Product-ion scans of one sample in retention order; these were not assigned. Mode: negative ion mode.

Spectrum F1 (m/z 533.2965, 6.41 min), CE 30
59.0139:999 77.9497:632 119.9012:672 199.9537:641 315.8549:665

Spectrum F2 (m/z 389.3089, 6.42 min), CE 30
59.0138:999 87.0091:80 102.1206:57 329.1588:59

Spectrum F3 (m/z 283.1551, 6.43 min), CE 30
283.1982:9 283.2643:999 283.3466:7

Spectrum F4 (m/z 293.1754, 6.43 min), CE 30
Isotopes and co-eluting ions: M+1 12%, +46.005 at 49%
87.1218:524 193.1602:999 215.2068:492 242.0992:494 293.1790:934

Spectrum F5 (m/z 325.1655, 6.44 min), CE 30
61.4069:814 61.4915:844 63.2673:820 65.3307:754 77.4304:721 191.5652:966 195.3747:999 205.8521:871

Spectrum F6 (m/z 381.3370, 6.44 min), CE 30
92.2896:127 96.2222:143 217.0048:165 283.2610:186 381.3397:999

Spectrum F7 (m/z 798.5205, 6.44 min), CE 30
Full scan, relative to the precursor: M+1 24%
122.0445:96 257.2280:117 276.2050:123 301.2176:825 303.2318:999 724.4930:114

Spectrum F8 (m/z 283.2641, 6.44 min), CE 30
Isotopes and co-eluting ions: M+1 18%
283.1990:8 283.2642:999 283.3467:8

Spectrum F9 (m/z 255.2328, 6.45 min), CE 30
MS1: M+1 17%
255.1232:11 255.1602:14 255.1971:97 255.2325:999 255.2590:16

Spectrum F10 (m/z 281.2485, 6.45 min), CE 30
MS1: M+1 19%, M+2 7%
61.9458:12 281.2486:999

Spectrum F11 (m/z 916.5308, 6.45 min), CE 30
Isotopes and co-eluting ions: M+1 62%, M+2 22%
141.0169:999 224.0837:69 255.7121:66 331.7617:69 722.1816:71

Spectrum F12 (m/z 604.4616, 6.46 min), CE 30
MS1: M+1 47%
73.9112:35 350.2371:48 385.6519:44 428.9343:41 473.4435:37 535.5661:38 604.4616:999

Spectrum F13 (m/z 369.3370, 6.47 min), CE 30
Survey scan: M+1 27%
59.0139:66 99.0090:58 193.1509:33 211.1604:31 216.7495:31 323.3324:138 369.3399:999

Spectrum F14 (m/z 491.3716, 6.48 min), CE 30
59.0139:170 199.1829:86 409.3688:999 431.3506:416

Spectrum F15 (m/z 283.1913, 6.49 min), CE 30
283.1975:9 283.2642:999 283.3467:8

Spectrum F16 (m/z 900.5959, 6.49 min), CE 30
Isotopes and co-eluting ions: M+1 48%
241.8285:472 281.2489:933 289.2633:439 319.2272:999

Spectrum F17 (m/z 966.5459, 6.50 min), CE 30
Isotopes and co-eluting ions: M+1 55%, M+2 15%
131.9759:33 141.0168:999 244.8815:31 257.2252:41 281.6921:36 301.2185:106 332.2994:32 453.3579:33

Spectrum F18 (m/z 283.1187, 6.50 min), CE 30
282.2521:7 283.1981:10 283.2641:999 283.3468:9

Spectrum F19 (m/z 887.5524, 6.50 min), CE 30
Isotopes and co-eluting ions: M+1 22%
168.0441:75 257.2278:131 258.2306:215 301.2172:750 302.2207:999 303.2240:541 304.2278:119 528.2988:55 812.5197:67 813.5173:176

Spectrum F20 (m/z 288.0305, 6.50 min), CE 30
59.0138:999 185.9635:44 203.9724:108 227.9475:25 227.9718:122 228.9816:48 253.3141:24

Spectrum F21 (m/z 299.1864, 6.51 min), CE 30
57.0345:417 59.0140:791 87.0089:754 229.0992:412 299.1886:999

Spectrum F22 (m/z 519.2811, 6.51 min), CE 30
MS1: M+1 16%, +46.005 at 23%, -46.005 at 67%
59.0138:999 73.0280:345 83.8861:289 99.0196:343 99.0452:474 113.0606:659

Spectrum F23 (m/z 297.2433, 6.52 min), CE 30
163.8943:36 297.2440:999

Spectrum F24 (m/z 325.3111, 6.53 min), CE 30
130.8678:80 295.2953:76 325.3137:999

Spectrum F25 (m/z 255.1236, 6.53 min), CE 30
255.1239:16 255.1619:9 255.1971:116 255.2324:999 255.2594:13

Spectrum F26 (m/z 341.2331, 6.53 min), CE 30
59.0139:699 79.8828:463 87.0085:519 103.9323:403 211.9869:435 341.2302:999

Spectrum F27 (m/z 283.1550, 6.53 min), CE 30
283.1977:12 283.2642:999 283.3464:8

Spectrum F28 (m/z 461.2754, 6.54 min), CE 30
59.0139:999 97.0663:165 113.0605:185 145.0474:169

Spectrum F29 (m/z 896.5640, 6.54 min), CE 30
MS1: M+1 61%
129.0563:212 201.1664:144 208.8584:135 256.1939:161 271.0580:129 281.2496:999 315.1966:367 506.3283:203 542.9443:140 554.3252:166

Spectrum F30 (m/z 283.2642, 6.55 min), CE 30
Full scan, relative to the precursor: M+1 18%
283.1981:11 283.2643:999 283.3469:7

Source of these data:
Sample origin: Caenorhabditis elegans
Acquired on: Thermo Orbitrap ID-X Tribrid
Material: whole worms (day 1 adults)
Medium: NGM plates with OP50, 51 mM NaCl
Genotype: wild type
Method: negative mode lipidomics, C18
Time: day 1 adult
This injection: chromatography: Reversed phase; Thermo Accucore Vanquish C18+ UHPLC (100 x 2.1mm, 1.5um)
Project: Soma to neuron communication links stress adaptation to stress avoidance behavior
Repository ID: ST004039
